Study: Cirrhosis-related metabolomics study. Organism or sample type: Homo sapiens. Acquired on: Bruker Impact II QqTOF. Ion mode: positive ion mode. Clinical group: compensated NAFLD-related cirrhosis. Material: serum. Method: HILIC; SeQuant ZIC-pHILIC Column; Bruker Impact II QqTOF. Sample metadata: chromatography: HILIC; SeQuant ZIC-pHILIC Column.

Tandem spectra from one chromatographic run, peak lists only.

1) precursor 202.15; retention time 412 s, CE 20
88.04: 100.0

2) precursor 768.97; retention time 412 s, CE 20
184.08: 100.0
496.35: 60.2

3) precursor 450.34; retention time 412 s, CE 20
155.02: 41.0
263.24: 41.3
337.28: 98.1
339.30: 28.2
414.31: 100.0
415.31: 23.4
417.25: 48.4
419.26: 31.9
432.32: 31.0

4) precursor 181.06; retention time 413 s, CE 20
69.04: 100.0

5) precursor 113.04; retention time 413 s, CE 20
70.07: 100.0

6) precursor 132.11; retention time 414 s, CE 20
73.07: 100.0

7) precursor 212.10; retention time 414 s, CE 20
116.08: 74.5
212.10: 100.0

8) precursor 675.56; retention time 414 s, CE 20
184.08: 100.0
675.55: 63.2

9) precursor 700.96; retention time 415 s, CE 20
184.08: 100.0
185.08: 3.8
683.44: 3.6
683.94: 3.8

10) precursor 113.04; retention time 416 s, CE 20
70.07: 100.0

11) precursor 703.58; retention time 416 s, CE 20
184.08: 100.0
185.08: 7.0
701.57: 11.2
703.58: 44.8

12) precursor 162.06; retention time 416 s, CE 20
86.99: 100.0
145.04: 85.9
